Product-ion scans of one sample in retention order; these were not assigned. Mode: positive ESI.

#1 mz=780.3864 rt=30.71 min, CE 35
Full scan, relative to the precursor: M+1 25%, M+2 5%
| m/z | rel. int. |
|---|---|
| 225.1737 | 2 |
| 243.0829 | 5 |
| 350.2675 | 2 |
| 419.2511 | 6 |
| 420.3516 | 2 |
| 437.2448 | 100 |
| 438.2795 | 32 |
| 536.3011 | 5 |
| 537.4745 | 2 |
| 554.2847 | 11 |
| 555.4689 | 4 |
| 647.3751 | 3 |
| 648.4385 | 3 |
| 671.7176 | 3 |
| 675.3863 | 8 |
| 676.3743 | 4 |
| 721.1693 | 6 |
| 744.3906 | 6 |
| 745.4271 | 6 |
| 762.3839 | 24 |
| 763.4001 | 19 |

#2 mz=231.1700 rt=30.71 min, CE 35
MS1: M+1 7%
| m/z | rel. int. |
|---|---|
| 85.9294 | 100 |
| 117.9671 | 12 |
| 132.1048 | 4 |
| 185.0767 | 81 |
| 202.7795 | 2 |
| 213.0097 | 68 |

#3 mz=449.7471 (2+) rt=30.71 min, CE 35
| m/z | rel. int. |
|---|---|
| 185.0593 | 7 |
| 186.9837 | 3 |
| 212.9935 | 12 |
| 431.3688 | 6 |
| 440.6128 | 8 |
| 558.3822 | 21 |
| 686.3928 | 100 |
| 687.5151 | 6 |
| 751.5464 | 3 |
| 799.5350 | 4 |

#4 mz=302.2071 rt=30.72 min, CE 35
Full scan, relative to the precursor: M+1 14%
| m/z | rel. int. |
|---|---|
| 185.1118 | 4 |
| 199.2279 | 4 |
| 213.0026 | 100 |
| 227.0164 | 72 |
| 256.1987 | 2 |
| 284.0544 | 3 |
| 292.9407 | 4 |

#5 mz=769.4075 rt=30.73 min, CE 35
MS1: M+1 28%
| m/z | rel. int. |
|---|---|
| 557.3309 | 100 |
| 558.3128 | 55 |

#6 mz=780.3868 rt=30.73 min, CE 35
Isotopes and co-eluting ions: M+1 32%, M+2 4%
| m/z | rel. int. |
|---|---|
| 243.1711 | 3 |
| 332.2249 | 4 |
| 340.2896 | 2 |
| 350.1740 | 2 |
| 419.3177 | 6 |
| 437.2391 | 100 |
| 536.3011 | 6 |
| 554.2882 | 16 |
| 647.4931 | 3 |
| 657.4233 | 2 |
| 671.3030 | 2 |
| 675.4405 | 11 |
| 720.8483 | 3 |
| 744.3849 | 8 |
| 762.3808 | 36 |

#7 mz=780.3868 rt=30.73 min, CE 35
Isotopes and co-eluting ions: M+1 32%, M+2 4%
| m/z | rel. int. |
|---|---|
| 225.1131 | 3 |
| 243.0889 | 4 |
| 332.2507 | 3 |
| 419.2942 | 6 |
| 437.2876 | 100 |
| 438.2791 | 28 |
| 536.2585 | 5 |
| 554.2898 | 17 |
| 555.2791 | 5 |
| 637.3806 | 2 |
| 647.4331 | 4 |
| 648.4922 | 3 |
| 675.3640 | 7 |
| 676.3740 | 3 |
| 712.5285 | 3 |
| 721.1286 | 6 |
| 744.3083 | 7 |
| 745.5255 | 4 |
| 762.4479 | 30 |
| 763.4443 | 22 |

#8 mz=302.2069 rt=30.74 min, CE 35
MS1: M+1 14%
| m/z | rel. int. |
|---|---|
| 185.0705 | 4 |
| 199.0893 | 3 |
| 213.0654 | 100 |
| 227.0363 | 82 |
| 256.1661 | 3 |
| 279.1391 | 2 |
| 284.0293 | 3 |
| 293.2160 | 6 |

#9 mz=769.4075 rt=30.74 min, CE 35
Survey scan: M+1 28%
| m/z | rel. int. |
|---|---|
| 557.3442 | 45 |
| 558.3166 | 100 |
| 559.3179 | 35 |
| 616.2471 | 2 |
| 634.3944 | 3 |
| 652.3196 | 3 |
| 665.4462 | 3 |
| 753.2858 | 10 |

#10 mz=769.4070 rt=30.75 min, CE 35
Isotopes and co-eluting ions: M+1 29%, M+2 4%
| m/z | rel. int. |
|---|---|
| 557.3581 | 100 |
| 558.3370 | 49 |

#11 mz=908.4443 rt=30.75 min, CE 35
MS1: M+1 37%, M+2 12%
| m/z | rel. int. |
|---|---|
| 322.1653 | 2 |
| 332.2005 | 4 |
| 337.2661 | 3 |
| 419.3768 | 7 |
| 437.3495 | 100 |
| 472.2705 | 5 |
| 536.2858 | 8 |
| 765.4244 | 4 |
| 803.4700 | 19 |
| 872.4020 | 9 |
| 890.4089 | 44 |
| 891.4815 | 5 |

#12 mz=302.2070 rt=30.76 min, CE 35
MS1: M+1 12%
| m/z | rel. int. |
|---|---|
| 185.0859 | 3 |
| 199.0490 | 3 |
| 213.0133 | 100 |
| 227.0635 | 79 |
| 284.0653 | 3 |
| 293.0706 | 5 |

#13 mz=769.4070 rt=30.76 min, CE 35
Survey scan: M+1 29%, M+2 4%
| m/z | rel. int. |
|---|---|
| 557.4457 | 48 |
| 558.3685 | 100 |
| 559.3432 | 55 |
| 597.2609 | 3 |
| 616.2856 | 5 |
| 634.3035 | 6 |
| 652.3764 | 5 |
| 753.3096 | 19 |

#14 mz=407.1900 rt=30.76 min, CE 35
| m/z | rel. int. |
|---|---|
| 129.1387 | 6 |
| 163.0191 | 7 |
| 217.2181 | 9 |
| 244.2596 | 6 |
| 245.0679 | 17 |
| 260.2307 | 16 |
| 279.2185 | 54 |
| 302.1863 | 22 |
| 341.1917 | 6 |
| 346.8480 | 10 |
| 349.7437 | 9 |
| 350.3942 | 14 |
| 356.3336 | 9 |
| 371.3990 | 24 |
| 375.8491 | 15 |
| 376.8171 | 12 |
| 379.2734 | 11 |
| 385.7291 | 11 |
| 389.1682 | 100 |
| 391.7815 | 10 |
| 397.8484 | 51 |
| 400.7574 | 18 |

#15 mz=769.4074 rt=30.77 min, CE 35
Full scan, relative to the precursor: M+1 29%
| m/z | rel. int. |
|---|---|
| 557.3818 | 100 |
| 558.3226 | 51 |

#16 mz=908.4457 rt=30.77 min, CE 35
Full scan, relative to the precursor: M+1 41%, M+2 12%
| m/z | rel. int. |
|---|---|
| 322.1607 | 2 |
| 332.2126 | 3 |
| 337.2229 | 2 |
| 340.1873 | 2 |
| 419.2500 | 7 |
| 437.2688 | 100 |
| 472.2247 | 4 |
| 536.3090 | 6 |
| 765.4619 | 3 |
| 785.5084 | 3 |
| 803.4321 | 16 |
| 872.4118 | 5 |
| 890.4227 | 43 |
| 891.5858 | 4 |

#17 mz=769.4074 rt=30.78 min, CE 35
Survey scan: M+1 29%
| m/z | rel. int. |
|---|---|
| 557.2912 | 25 |
| 558.3417 | 78 |
| 559.3514 | 100 |
| 579.3004 | 3 |
| 597.2137 | 5 |
| 599.3013 | 2 |
| 616.2873 | 9 |
| 617.2817 | 5 |
| 634.3173 | 15 |
| 652.4233 | 9 |
| 666.4266 | 4 |
| 735.4117 | 5 |
| 736.5325 | 3 |
| 753.3550 | 36 |
| 754.4202 | 3 |

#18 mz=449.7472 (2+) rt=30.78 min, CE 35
| m/z | rel. int. |
|---|---|
| 185.0181 | 7 |
| 187.0638 | 3 |
| 213.0504 | 15 |
| 431.3219 | 3 |
| 432.2996 | 2 |
| 440.6493 | 3 |
| 558.3165 | 22 |
| 559.3203 | 5 |
| 686.4033 | 100 |
| 687.4213 | 33 |
| 751.3574 | 3 |
| 799.4752 | 3 |

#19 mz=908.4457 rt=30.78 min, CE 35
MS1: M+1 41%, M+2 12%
| m/z | rel. int. |
|---|---|
| 332.2849 | 4 |
| 337.2555 | 3 |
| 419.2952 | 7 |
| 437.2703 | 100 |
| 438.2810 | 40 |
| 472.2635 | 3 |
| 536.3815 | 6 |
| 537.3470 | 3 |
| 569.2385 | 2 |
| 765.5700 | 4 |
| 786.5093 | 3 |
| 803.4559 | 16 |
| 804.5370 | 12 |
| 872.4391 | 4 |
| 873.5883 | 6 |
| 890.4833 | 29 |
| 891.4456 | 33 |
| 892.4738 | 4 |

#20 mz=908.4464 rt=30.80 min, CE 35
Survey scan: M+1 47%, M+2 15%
| m/z | rel. int. |
|---|---|
| 332.2970 | 3 |
| 340.2798 | 2 |
| 355.2001 | 2 |
| 372.9742 | 2 |
| 419.2804 | 8 |
| 437.3022 | 100 |
| 472.1803 | 4 |
| 536.2776 | 5 |
| 569.3371 | 2 |
| 765.3970 | 4 |
| 775.3378 | 3 |
| 803.4899 | 21 |
| 864.8085 | 3 |
| 872.5041 | 9 |
| 889.8185 | 3 |
| 890.4350 | 40 |
| 891.5264 | 3 |

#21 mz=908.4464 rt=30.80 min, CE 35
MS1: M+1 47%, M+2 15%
| m/z | rel. int. |
|---|---|
| 332.3006 | 3 |
| 419.3456 | 7 |
| 437.2306 | 100 |
| 438.3750 | 28 |
| 472.2206 | 3 |
| 536.3068 | 6 |
| 537.4256 | 2 |
| 765.4589 | 2 |
| 803.4234 | 17 |
| 804.4467 | 9 |
| 872.4335 | 4 |
| 873.4360 | 4 |
| 890.4982 | 32 |
| 891.5353 | 23 |
| 892.5594 | 2 |

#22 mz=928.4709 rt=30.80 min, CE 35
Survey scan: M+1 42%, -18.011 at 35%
| m/z | rel. int. |
|---|---|
| 412.2147 | 7 |
| 537.1925 | 4 |
| 540.3891 | 7 |
| 636.5022 | 29 |
| 653.3227 | 9 |
| 669.2806 | 2 |
| 670.4278 | 3 |
| 687.4101 | 100 |
| 763.6931 | 2 |
| 764.4743 | 4 |
| 781.5372 | 11 |
| 893.4969 | 2 |
| 909.9590 | 2 |
| 910.6074 | 44 |
| 911.6768 | 5 |

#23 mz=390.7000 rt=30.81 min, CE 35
| m/z | rel. int. |
|---|---|
| 132.0953 | 5 |
| 199.2166 | 3 |
| 226.9529 | 13 |
| 240.9989 | 2 |
| 259.1546 | 5 |
| 354.1205 | 3 |
| 372.1956 | 100 |
| 373.1964 | 25 |
| 381.7552 | 4 |

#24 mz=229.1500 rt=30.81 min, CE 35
| m/z | rel. int. |
|---|---|
| 69.9693 | 6 |
| 86.0046 | 4 |
| 116.0161 | 100 |
| 183.0322 | 5 |

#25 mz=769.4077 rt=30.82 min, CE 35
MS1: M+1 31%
| m/z | rel. int. |
|---|---|
| 557.3547 | 100 |
| 664.3991 | 2 |

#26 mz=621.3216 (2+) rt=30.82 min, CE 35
| m/z | rel. int. |
|---|---|
| 230.1866 | 3 |
| 255.0440 | 4 |
| 275.0853 | 3 |
| 300.1257 | 8 |
| 428.2690 | 7 |
| 471.6456 | 3 |
| 519.4185 | 3 |
| 528.3299 | 40 |
| 529.0009 | 4 |
| 602.2259 | 7 |
| 603.3846 | 10 |
| 612.3176 | 8 |
| 814.4196 | 100 |
| 815.5029 | 8 |
| 838.6672 | 4 |
| 942.4899 | 31 |
| 943.5559 | 4 |
| 967.5522 | 11 |
| 968.5995 | 3 |
| 1055.5332 | 13 |
| 1095.5300 | 15 |
| 1096.6586 | 4 |

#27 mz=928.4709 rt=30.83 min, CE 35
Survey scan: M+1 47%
| m/z | rel. int. |
|---|---|
| 313.2886 | 2 |
| 412.2285 | 6 |
| 537.3295 | 3 |
| 540.3793 | 8 |
| 608.0601 | 2 |
| 636.3275 | 26 |
| 653.4124 | 9 |
| 669.2025 | 3 |
| 670.4510 | 3 |
| 687.4444 | 100 |
| 763.7243 | 3 |
| 764.6603 | 4 |
| 781.5128 | 8 |
| 893.7067 | 3 |
| 910.5479 | 48 |
| 911.5671 | 11 |

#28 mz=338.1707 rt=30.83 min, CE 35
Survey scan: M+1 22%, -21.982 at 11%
| m/z | rel. int. |
|---|---|
| 135.9325 | 6 |
| 156.9255 | 8 |
| 165.0266 | 11 |
| 182.0926 | 100 |
| 239.1107 | 25 |
| 275.1535 | 3 |
| 293.0695 | 24 |
| 320.0988 | 12 |
| 328.7429 | 3 |

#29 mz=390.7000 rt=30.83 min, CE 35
| m/z | rel. int. |
|---|---|
| 132.0667 | 5 |
| 227.1801 | 3 |
| 240.9830 | 2 |
| 259.1801 | 5 |
| 354.1104 | 3 |
| 372.1763 | 100 |
| 373.1129 | 27 |
| 381.1827 | 2 |

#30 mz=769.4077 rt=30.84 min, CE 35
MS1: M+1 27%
| m/z | rel. int. |
|---|---|
| 557.3307 | 100 |
| 664.3415 | 2 |

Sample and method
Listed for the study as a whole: food metagenome, blank sample
Instrument: LTQ-FT (Thermo Fisher Scientific)
Run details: food: Natto; organism: food metagenome
Dataset: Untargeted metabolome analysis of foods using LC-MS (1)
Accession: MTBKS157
